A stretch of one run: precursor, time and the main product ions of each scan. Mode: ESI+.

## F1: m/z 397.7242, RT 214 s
m/z 70.0658 | 20%; 86.0981 | 21%; 110.0717 | 33%; 111.0741 | 6%; 144.0639 | 7%; 156.0771 | 100%; 157.0798 | 6%; 177.1111 | 5%; 183.1488 | 33%; 184.1553 | 6%; 185.1660 | 11%; 189.0841 | 6%; 211.1422 | 13%; 221.1025 | 5%; 239.1170 | 10%; 257.1236 | 39%; 258.1284 | 5%; 328.1833 | 7%; 341.1805 | 10%; 372.1519 | 18%.

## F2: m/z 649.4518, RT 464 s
m/z 184.0728 | 47%; 185.0781 | 2%; 509.3474 | 2%; 509.3913 | 2%; 646.4028 | 2%; 649.4503 | 100%.

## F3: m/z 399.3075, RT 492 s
m/z 173.0993 | 10%; 175.0138 | 6%; 184.0691 | 6%; 191.1060 | 9%; 339.2187 | 8%; 351.2666 | 12%; 351.3037 | 5%; 379.3086 | 5%; 399.3085 | 100%.

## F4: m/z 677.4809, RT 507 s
m/z 184.0740 | 45%; 353.2657 | 2%; 469.2924 | 2%; 495.4064 | 8%; 677.4811 | 100%.

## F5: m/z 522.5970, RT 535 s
m/z 184.0735 | 5%; 381.3380 | 3%; 520.5840 | 4%; 522.5970 | 100%.

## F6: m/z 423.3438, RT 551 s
m/z 184.0739 | 11%; 423.3428 | 100%.

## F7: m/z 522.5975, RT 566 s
m/z 184.0735 | 3%; 270.3117 | 3%; 520.5856 | 2%; 522.5979 | 100%.

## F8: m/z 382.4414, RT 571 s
m/z 124.9997 | 6%; 158.1912 | 3%; 184.0728 | 39%; 208.2058 | 8%; 236.2365 | 14%; 237.2410 | 3%; 382.4415 | 100%.

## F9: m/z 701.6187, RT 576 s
m/z 105.0707 | 3%; 184.0717 | 52%; 263.2479 | 3%; 335.2219 | 3%; 355.3031 | 9%; 356.3070 | 4%; 367.3020 | 4%; 384.3251 | 100%; 385.3273 | 28%; 386.3332 | 4%; 401.3538 | 44%; 402.3511 | 18%; 563.4654 | 5%; 665.6004 | 31%; 666.6006 | 17%; 667.5941 | 3%; 698.4708 | 6%; 699.4834 | 5%.

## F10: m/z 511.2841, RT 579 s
m/z 142.9386 | 45%; 144.1035 | 4%; 144.9429 | 4%; 508.5834 | 100%; 509.5868 | 38%.

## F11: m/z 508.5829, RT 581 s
m/z 142.9387 | 39%; 160.9494 | 4%; 508.5828 | 100%.

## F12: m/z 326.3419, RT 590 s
m/z 74.0598 | 5%; 184.0731 | 9%; 264.2730 | 5%; 284.2939 | 12%; 285.2939 | 4%; 324.3273 | 13%; 326.3402 | 100%.

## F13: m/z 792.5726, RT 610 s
m/z 124.9992 | 2%; 184.0729 | 100%; 185.0763 | 11%; 186.0773 | 2%; 605.5510 | 11%; 606.5560 | 4%; 788.6114 | 2%; 789.6202 | 5%; 792.5759 | 3%.

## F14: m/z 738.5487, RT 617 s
m/z 129.0546 | 1%; 168.0820 | 1%; 184.0730 | 17%; 185.0762 | 1%; 311.2641 | 1%; 337.2694 | 1%; 375.2524 | 3%; 376.2544 | 1%; 597.4902 | 4%; 598.4938 | 2%; 601.5220 | 3%; 602.5127 | 1%; 735.4847 | 1%; 738.5490 | 100%.

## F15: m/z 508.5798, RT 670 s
m/z 253.2651 | 9%; 254.2477 | 65%; 255.2533 | 8%; 270.3186 | 4%; 271.2712 | 13%; 272.2736 | 4%; 281.2955 | 8%; 282.2784 | 54%; 283.2822 | 8%; 299.3058 | 10%; 310.3127 | 6%; 508.5804 | 100%.

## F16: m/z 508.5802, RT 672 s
m/z 226.2212 | 5%; 253.2661 | 3%; 254.2480 | 18%; 255.2544 | 3%; 281.2886 | 5%; 282.2790 | 22%; 283.2820 | 4%; 505.3323 | 3%; 508.5817 | 100%.

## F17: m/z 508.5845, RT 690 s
m/z 507.3273 | 5%; 508.4971 | 4%; 508.5790 | 100%.

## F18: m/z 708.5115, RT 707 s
m/z 439.2031 | 11%; 495.2662 | 54%; 496.2683 | 21%; 497.2740 | 4%; 551.3292 | 92%; 552.2471 | 3%; 552.3365 | 29%; 553.3333 | 6%; 607.3914 | 97%; 608.3969 | 45%; 609.3978 | 11%; 663.4556 | 100%; 664.4606 | 44%; 665.4575 | 13%; 705.4673 | 3%; 708.5109 | 7%.

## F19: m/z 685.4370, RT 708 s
m/z 609.4012 | 1%; 685.4368 | 100%.

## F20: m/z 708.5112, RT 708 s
m/z 439.2036 | 9%; 440.2077 | 3%; 495.2663 | 58%; 496.2714 | 20%; 497.2761 | 2%; 551.3301 | 81%; 552.3328 | 28%; 553.3345 | 7%; 607.3915 | 100%; 608.3956 | 40%; 609.4010 | 8%; 663.4545 | 90%; 664.4563 | 42%; 665.4632 | 7%; 708.5090 | 5%.

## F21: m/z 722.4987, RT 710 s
m/z 495.2656 | 11%; 496.2716 | 3%; 551.3308 | 12%; 552.3285 | 4%; 607.3896 | 14%; 608.3942 | 5%; 663.4504 | 6%; 664.4586 | 4%; 685.4352 | 100%; 686.4393 | 29%.

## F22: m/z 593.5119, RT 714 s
m/z 309.3229 | 3%; 310.3110 | 11%; 311.3111 | 4%; 327.3368 | 3%; 328.3393 | 1%; 337.2708 | 42%; 338.2750 | 7%; 339.2801 | 2%; 593.5115 | 100%.

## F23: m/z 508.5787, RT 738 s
m/z 506.5635 | 5%; 508.5792 | 100%.

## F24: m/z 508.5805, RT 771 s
m/z 507.3305 | 5%; 508.5150 | 7%; 508.5809 | 100%.

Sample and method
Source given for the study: food metagenome
Acquired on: maXis
Material: rabbit ear (ear cross section)
Method: dilution 5x
Project: GFOP - subsets - Qemistree
